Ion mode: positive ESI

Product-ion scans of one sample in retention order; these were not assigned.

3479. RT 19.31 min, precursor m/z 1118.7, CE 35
M/Z        Abund
=====================
1100.7     32
1068.4     63
1053.6     82
1004.4     31
973.1      100
877.4      16
798.3      57
748.2      56

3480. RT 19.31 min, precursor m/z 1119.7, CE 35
M/Z        Abund
=====================
1087.4     23
957.5      23
841.8      100
788.2      28
709.1      27
692.2      39
649.2      21
516.1      19

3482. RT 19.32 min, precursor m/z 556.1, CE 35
M/Z        Abund
=====================
410.0      100
162.2      4

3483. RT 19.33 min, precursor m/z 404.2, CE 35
M/Z        Abund
=====================
396.4      100
389.0      61
387.2      18
386.0      55
360.0      21
345.7      12
344.9      15
341.3      25
338.4      40
333.1      13
314.3      34
305.8      5
302.4      15
279.8      12
258.2      33
248.8      13
238.2      21
228.0      42
225.3      56
216.2      6
208.2      16
207.0      10
195.0      5
147.2      7

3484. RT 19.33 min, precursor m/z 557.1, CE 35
M/Z        Abund
=====================
411.0      100
410.0      33
163.2      3
162.1      4

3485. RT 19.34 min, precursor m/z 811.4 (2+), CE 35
M/Z        Abund
=====================
1222.6     6
1221.5     5
1166.5     4
1165.6     13
1164.6     12
1066.5     6
1065.4     6
995.5      3
994.4      4
802.5      2
801.7      4
794.0      4
793.1      6
788.9      5
788.3      16
738.1      2
737.4      23
736.7      100
728.5      4
727.7      3
723.1      9
722.5      9
681.1      13
680.1      54
667.1      2
666.2      11
308.1      3

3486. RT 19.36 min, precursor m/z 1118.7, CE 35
M/Z        Abund
=====================
698.4      100
650.6      54

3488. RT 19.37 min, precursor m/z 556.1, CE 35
M/Z        Abund
=====================
410.0      100
162.2      3

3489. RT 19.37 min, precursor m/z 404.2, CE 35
M/Z        Abund
=====================
395.2      70
385.9      100
380.0      16
362.1      50
359.4      23
346.6      14
344.2      30
338.9      16
320.0      33
308.0      10
283.3      32
258.0      71
232.4      6
200.9      15
199.3      21
195.0      20

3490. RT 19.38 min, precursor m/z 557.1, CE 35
M/Z        Abund
=====================
411.0      100
410.0      26
162.2      2

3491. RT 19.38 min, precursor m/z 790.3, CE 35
M/Z        Abund
=====================
773.3      100
772.6      53
759.5      59
737.9      11
736.3      39
709.4      10
691.8      13
690.7      16
683.7      50
671.3      21
660.2      24
627.5      14
596.6      65
589.6      39
552.4      24
546.0      20
483.2      8
472.6      10
431.0      8
416.2      10
350.1      5
240.0      19

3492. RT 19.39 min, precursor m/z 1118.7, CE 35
M/Z        Abund
=====================
1036.0     98
666.3      75
520.3      100

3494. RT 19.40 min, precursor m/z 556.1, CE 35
M/Z        Abund
=====================
410.0      100
162.2      4

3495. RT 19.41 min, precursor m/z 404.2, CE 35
M/Z        Abund
=====================
403.8      10
386.0      29
376.3      27
373.3      64
368.4      12
361.2      51
360.4      20
358.5      36
357.8      100
343.9      8
316.1      9
302.5      12
242.0      17
230.3      17
226.0      18
225.2      37
199.2      18
195.3      66
180.4      17
175.1      7

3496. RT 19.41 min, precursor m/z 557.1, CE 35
M/Z        Abund
=====================
411.1      100
410.2      43
163.2      3
162.2      3

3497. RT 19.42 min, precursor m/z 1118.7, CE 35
M/Z        Abund
=====================
1069.1     47
920.9      88
875.1      100
546.3      98
499.1      62

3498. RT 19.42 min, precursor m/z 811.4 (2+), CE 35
M/Z        Abund
=====================
1223.5     2
1222.6     7
1221.6     8
1166.5     6
1165.6     18
1164.5     17
1066.5     5
1065.4     9
995.5      3
994.4      6
802.5      3
801.7      8
794.0      7
793.1      10
788.6      20
787.9      9
737.9      6
737.0      100
736.3      62
727.7      6
723.4      4
722.7      14
681.4      2
680.5      47
679.8      34
667.0      3
666.1      19
657.5      2
609.1      2
555.3      3
538.4      3
456.3      3
308.3      5

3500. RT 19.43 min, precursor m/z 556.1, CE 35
M/Z        Abund
=====================
410.0      100
162.0      3

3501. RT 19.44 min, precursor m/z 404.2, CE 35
M/Z        Abund
=====================
395.6      24
387.1      4
386.0      100
376.3      22
374.2      12
372.1      16
363.2      18
359.7      6
358.9      13
358.2      21
354.9      47
340.0      17
331.3      27
320.1      10
297.2      20
294.0      13
270.2      18
243.6      6
228.1      10
225.1      43
207.3      11
195.2      18
189.1      10

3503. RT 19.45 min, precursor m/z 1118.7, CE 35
M/Z        Abund
=====================
1100.1     27
1056.6     100
985.7      19

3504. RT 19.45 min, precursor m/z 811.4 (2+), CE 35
M/Z        Abund
=====================
1222.6     7
1221.6     5
1166.6     7
1165.6     16
1164.6     13
1066.5     5
1065.4     5
994.5      4
801.8      3
793.5      12
788.9      5
788.3      19
737.5      33
736.7      100
728.5      4
727.8      5
723.6      2
722.8      13
681.0      12
680.1      53
666.4      14
665.7      5
439.0      2

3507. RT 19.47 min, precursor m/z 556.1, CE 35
M/Z        Abund
=====================
538.1      2
410.1      100
162.1      4

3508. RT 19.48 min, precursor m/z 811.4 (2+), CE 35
M/Z        Abund
=====================
1223.7     3
1222.6     8
1221.6     9
1166.6     5
1165.5     18
1164.5     20
1066.5     6
1065.4     10
995.6      2
994.6      4
801.9      5
793.6      13
792.8      4
788.9      6
788.2      27
737.9      6
737.0      100
736.3      75
728.5      5
727.7      7
723.5      6
722.7      17
682.3      3
681.4      3
680.5      48
679.9      38
667.0      5
666.1      18
555.3      3
538.4      3
456.2      4
421.3      3
308.3      3

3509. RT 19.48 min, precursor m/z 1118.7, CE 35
M/Z        Abund
=====================
973.6      100
956.1      28
808.0      65
664.4      61
610.8      64

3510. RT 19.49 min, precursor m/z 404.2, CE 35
M/Z        Abund
=====================
396.5      26
390.5      4
388.3      8
386.0      11
376.1      23
369.2      4
368.2      42
362.0      5
343.6      29
333.2      11
312.2      26
311.0      4
289.3      3
275.2      3
225.1      100
207.1      33
192.4      12
182.0      6
180.1      5
164.1      10

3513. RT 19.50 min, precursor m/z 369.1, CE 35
M/Z        Abund
=====================
351.1      2
207.1      100
174.1      3
130.1      5

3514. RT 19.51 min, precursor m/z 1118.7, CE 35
M/Z        Abund
=====================
1100.9     17
997.8      100
905.4      41
890.5      34
794.2      95
749.7      17
680.5      59
324.3      34

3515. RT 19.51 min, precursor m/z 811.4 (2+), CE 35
M/Z        Abund
=====================
1222.6     8
1221.5     4
1166.4     4
1165.6     16
1164.5     13
1066.5     5
1065.4     7
995.4      3
994.5      3
802.2      4
794.0      7
793.1      7
789.0      6
788.3      17
737.5      23
736.6      100
728.4      3
727.7      4
723.6      2
722.7      15
680.9      10
680.1      47
671.9      2
666.2      11
308.2      2

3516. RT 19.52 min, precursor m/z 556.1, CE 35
M/Z        Abund
=====================
539.3      2
538.3      4
531.6      3
525.4      4
511.3      4
435.1      3
410.1      100

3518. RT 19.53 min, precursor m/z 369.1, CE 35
M/Z        Abund
=====================
207.1      100
174.0      3
130.1      5

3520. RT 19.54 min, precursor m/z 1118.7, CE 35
M/Z        Abund
=====================
1013.9     15
972.0      100
846.6      23
793.0      36
680.4      22
570.6      14

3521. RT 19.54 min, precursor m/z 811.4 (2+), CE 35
M/Z        Abund
=====================
1223.5     3
1222.5     10
1221.6     7
1166.5     7
1165.5     15
1164.5     19
1066.5     6
1065.5     7
995.5      4
994.5      6
801.8      7
794.4      4
793.5      11
789.0      9
788.2      22
779.8      2
737.9      8
737.0      100
736.3      41
728.8      3
727.7      6
723.4      4
722.6      20
681.0      16
680.1      65
666.5      12
665.9      7
538.4      2
439.2      2
308.2      3

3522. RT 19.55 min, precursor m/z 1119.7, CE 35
M/Z        Abund
=====================
1101.5     50
1085.0     19
1064.8     27
1055.5     62
1009.3     31
957.4      26
841.4      23
821.8      100
665.5      36
638.5      43
569.5      17

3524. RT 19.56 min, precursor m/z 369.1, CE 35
M/Z        Abund
=====================
207.1      100
174.2      3
130.1      5

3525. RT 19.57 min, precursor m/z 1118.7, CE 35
M/Z        Abund
=====================
1011.9     100
1004.4     42
824.1      41
794.1      33
775.3      26
688.4      19
633.1      20

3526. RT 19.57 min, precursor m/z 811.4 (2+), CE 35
M/Z        Abund
=====================
1222.6     5
1221.5     7
1166.6     3
1165.6     10
1164.6     17
1066.5     4
1065.5     7
995.5      3
994.4      3
801.7      5
794.0      5
793.2      8
788.5      13
787.8      9
737.4      18
736.6      100
728.4      3
727.7      4
723.1      11
722.4      6
681.0      8
680.1      48
666.5      7
665.8      7
308.2      2

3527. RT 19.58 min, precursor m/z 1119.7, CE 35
M/Z        Abund
=====================
1092.8     45
1091.8     80
1089.1     44
1006.0     79
988.0      26
970.6      67
962.6      10
942.4      69
877.5      21
838.9      31
794.8      17
731.7      100
327.0      22

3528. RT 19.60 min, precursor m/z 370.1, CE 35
M/Z        Abund
=====================
352.2      6
334.1      2
250.1      7
208.1      100
207.1      66
175.1      3
173.9      2
156.2      2
131.1      4
130.1      4

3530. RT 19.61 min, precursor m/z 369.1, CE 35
M/Z        Abund
=====================
207.1      100
174.0      3
130.2      5

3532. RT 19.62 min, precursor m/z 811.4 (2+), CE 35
M/Z        Abund
=====================
1223.5     3
1222.5     9
1221.6     6
1166.6     4
1165.6     13
1164.6     17
1066.5     6
1065.5     6
995.5      3
994.4      4
801.7      3
793.8      6
793.1      6
788.9      5
788.2      19
737.4      27
736.6      100
728.4      2
727.8      4
723.4      3
722.6      14
681.1      13
680.1      48
667.0      3
666.2      12
538.2      2
308.2      2
